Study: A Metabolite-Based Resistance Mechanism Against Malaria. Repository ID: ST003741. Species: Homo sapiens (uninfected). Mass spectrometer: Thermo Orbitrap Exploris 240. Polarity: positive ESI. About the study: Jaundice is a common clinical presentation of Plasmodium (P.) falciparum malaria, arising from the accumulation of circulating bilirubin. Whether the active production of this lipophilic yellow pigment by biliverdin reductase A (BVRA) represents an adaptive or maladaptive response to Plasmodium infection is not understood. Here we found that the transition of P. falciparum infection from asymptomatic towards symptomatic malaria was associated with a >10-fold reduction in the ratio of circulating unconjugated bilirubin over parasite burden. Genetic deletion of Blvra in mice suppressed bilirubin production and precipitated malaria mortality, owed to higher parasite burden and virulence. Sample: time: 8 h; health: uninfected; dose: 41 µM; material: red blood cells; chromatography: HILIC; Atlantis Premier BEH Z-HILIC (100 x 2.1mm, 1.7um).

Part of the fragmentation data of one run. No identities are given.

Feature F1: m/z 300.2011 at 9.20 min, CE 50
strong (>30%): 89.0596 117.1526 212.0430 296.0113

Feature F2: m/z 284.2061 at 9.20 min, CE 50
strong (>30%): 67.6138 83.8274 95.0909 95.0983 187.3943

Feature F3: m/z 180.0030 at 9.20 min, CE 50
strong (>30%): 42.1753 64.9684 72.2879 74.5237 85.2781 121.7473

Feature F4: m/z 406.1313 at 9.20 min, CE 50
strong (>30%): 90.2631 92.0847 95.3132 203.0417 257.5210 271.5475 406.1340

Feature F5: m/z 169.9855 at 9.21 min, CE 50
strong (>30%): 78.4375 83.5086 87.2599 169.9862

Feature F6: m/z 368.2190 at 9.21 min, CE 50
strong (>30%): 59.9833 115.8869 194.9255 281.8113

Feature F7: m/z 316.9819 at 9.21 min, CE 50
strong (>30%): 169.9863
medium (5-30%): 57.7264 97.3761 112.1723 115.7975 138.2044 181.9005

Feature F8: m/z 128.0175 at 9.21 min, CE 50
strong (>30%): 44.0495 82.0650 128.0180
medium (5-30%): 47.9950

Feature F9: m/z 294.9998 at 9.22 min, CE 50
strong (>30%): 101.0869 169.9867 178.9348 229.9882

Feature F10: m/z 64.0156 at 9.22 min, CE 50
strong (>30%): 53.7305 54.7298 58.8257

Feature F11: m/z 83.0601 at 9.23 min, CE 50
strong (>30%): 42.0337 83.0602

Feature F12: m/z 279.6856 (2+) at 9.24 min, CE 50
strong (>30%): 206.1521 279.6860
medium (5-30%): 60.0809 70.0652 84.0807 120.0808 183.1486 306.2188
weak (<5%): 67.0543 70.2552 99.5671 103.0544 122.5921 166.0863 240.1717 245.8895

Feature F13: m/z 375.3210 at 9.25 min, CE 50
strong (>30%): 98.4474 137.8489

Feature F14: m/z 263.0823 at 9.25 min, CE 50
strong (>30%): 60.1754 65.1440 86.0887 106.6694 110.2368 213.4015 246.7740 263.0799

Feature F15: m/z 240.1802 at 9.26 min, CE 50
strong (>30%): 66.5813 95.1476 159.5002 181.3684

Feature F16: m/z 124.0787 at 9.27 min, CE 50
strong (>30%): 59.0595 77.0701
medium (5-30%): 58.0809 70.0837 89.0691 124.0768

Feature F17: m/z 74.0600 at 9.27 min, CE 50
strong (>30%): 46.0650
medium (5-30%): 74.0601

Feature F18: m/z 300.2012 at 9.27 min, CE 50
strong (>30%): 54.9376 89.0600 111.1190 186.7910

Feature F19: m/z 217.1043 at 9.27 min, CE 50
strong (>30%): 52.4567 52.6126 53.5263 57.0455 58.8265 66.7216 80.9481 102.4759 164.7659 187.6891 217.1046

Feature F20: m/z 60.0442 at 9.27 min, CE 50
strong (>30%): 43.0178 60.0443
weak (<5%): 42.0338

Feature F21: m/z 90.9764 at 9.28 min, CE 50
strong (>30%): 56.1577 62.1320

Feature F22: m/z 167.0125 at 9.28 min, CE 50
strong (>30%): 55.0177 84.9597
medium (5-30%): 41.0147

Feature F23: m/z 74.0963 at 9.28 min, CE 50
strong (>30%): 74.0964
medium (5-30%): 46.0651

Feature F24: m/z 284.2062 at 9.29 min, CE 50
strong (>30%): 85.0090 197.7101 198.6325

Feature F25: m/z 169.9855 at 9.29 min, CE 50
strong (>30%): 54.1471 67.3243 129.7501 136.7763

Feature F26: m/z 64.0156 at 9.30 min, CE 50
strong (>30%): 52.8662

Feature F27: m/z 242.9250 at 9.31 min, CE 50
strong (>30%): 56.7376 79.7778 83.4765 199.8159

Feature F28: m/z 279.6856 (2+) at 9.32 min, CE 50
strong (>30%): 84.0806 206.1516 279.6861
medium (5-30%): 60.0807 67.0542 70.0651 120.0806 138.0914 183.1493 306.2178
weak (<5%): 77.5267 126.0910 128.1073 166.0856 184.1560 195.1487 206.1751 206.6522 240.1716 241.1549 289.6048 352.2157

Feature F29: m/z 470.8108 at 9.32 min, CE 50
strong (>30%): 94.0827 123.5515 222.3572

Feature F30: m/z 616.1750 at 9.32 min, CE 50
strong (>30%): 498.1509 557.1665 616.1754
medium (5-30%): 433.1144 538.2269

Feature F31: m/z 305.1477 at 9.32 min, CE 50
strong (>30%): 58.0651 91.0541 92.0575 185.0590
medium (5-30%): 259.1433

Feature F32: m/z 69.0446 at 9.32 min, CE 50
strong (>30%): 69.0446
medium (5-30%): 40.0444 55.5485

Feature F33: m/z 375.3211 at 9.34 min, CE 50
strong (>30%): 79.6483 82.5206 148.3963 231.1546

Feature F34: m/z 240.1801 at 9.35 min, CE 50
strong (>30%): 52.6192 53.0727 58.3452 58.8818 60.1201 62.1092 88.8262 120.9419 125.3994 133.6139 213.0860

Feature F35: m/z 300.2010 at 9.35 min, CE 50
strong (>30%): 52.5724 55.0671 75.2770 80.8550

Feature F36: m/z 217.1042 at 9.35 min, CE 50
strong (>30%): 49.7960 72.2033 74.3416 84.8160 86.1039 134.6884 217.1042

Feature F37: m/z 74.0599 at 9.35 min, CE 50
strong (>30%): 46.0650
medium (5-30%): 74.0600

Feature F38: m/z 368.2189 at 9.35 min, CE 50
strong (>30%): 61.1598 77.9942 99.0945 115.4135 125.3092 129.7106 140.7434 157.2989 216.5859 299.9041

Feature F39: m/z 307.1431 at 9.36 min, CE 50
strong (>30%): 81.6266 94.7390

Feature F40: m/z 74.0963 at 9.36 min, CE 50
strong (>30%): 74.0964
medium (5-30%): 46.0650

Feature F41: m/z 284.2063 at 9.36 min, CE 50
strong (>30%): 79.2380 82.8701

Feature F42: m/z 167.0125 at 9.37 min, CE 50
strong (>30%): 49.0204 84.9599 151.9278

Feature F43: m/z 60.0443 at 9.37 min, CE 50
strong (>30%): 43.0178 60.0443
weak (<5%): 42.0337 46.7685 54.3518 55.5347

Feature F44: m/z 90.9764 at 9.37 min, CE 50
strong (>30%): 75.1196

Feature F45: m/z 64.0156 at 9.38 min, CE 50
strong (>30%): 44.7298 49.5889 52.9684

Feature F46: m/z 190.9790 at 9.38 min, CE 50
strong (>30%): 60.2383 79.7991 100.7365 103.5016 105.4422 144.1746

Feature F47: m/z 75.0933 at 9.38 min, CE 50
strong (>30%): 46.0650 47.0684
medium (5-30%): 40.4686 41.4106 47.7445

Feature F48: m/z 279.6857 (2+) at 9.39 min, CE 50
strong (>30%): 206.1520 279.6861
medium (5-30%): 60.0806 70.0650 84.0807 120.0808 138.0910 183.1490 206.6532 306.2182
weak (<5%): 67.0542 98.0782 103.0541 105.0694 126.0917 128.1069 153.6116 166.0864 195.1490 240.1699 241.1531 334.2111

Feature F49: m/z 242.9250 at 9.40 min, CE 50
strong (>30%): 50.1639 50.4737 53.8439 60.9067

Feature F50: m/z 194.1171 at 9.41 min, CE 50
strong (>30%): 135.0440 194.1175
medium (5-30%): 58.0652 107.0493

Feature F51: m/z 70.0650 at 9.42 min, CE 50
strong (>30%): 70.0650
medium (5-30%): 46.3904

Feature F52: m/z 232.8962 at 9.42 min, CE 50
strong (>30%): 54.6915 57.8759 63.4944 77.5119 96.9213 156.8765 163.4752 166.7510 197.4413

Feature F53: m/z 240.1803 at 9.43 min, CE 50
strong (>30%): 53.2021 56.7038 77.3867 90.6483 99.1019 128.5881 145.7575 220.8445

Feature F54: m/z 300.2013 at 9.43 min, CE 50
strong (>30%): 73.8960 143.0558 295.9156 296.5160

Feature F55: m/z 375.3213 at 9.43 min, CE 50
strong (>30%): 52.4585 53.7635 94.0596 266.5890 276.5153 329.1350

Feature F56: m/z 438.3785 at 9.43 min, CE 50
strong (>30%): 89.0600 118.0214 210.1227 414.1729

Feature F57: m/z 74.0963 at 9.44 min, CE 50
strong (>30%): 74.0963
medium (5-30%): 46.0650

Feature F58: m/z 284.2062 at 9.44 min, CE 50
strong (>30%): 52.7807 68.2888 77.2627 91.1394 93.3416 99.5848 161.1603 235.3665

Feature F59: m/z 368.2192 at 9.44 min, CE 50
strong (>30%): 59.7859 60.0022 65.4463 144.2339 190.2569 194.5106 216.1809

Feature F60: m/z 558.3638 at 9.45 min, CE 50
strong (>30%): 306.2729 477.1849 499.2953 558.3679

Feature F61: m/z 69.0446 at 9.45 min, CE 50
strong (>30%): 69.0446

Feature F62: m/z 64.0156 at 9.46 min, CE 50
strong (>30%): 43.6255 44.1450 44.6398 45.0635 45.1519 47.0195 47.7733 49.3828 49.7430 50.0668 51.5304 52.0466 52.5282 55.8726 56.6869 56.9299 57.1742 59.1154 59.9355 60.7834 60.8413

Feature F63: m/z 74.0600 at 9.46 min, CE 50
strong (>30%): 46.0650
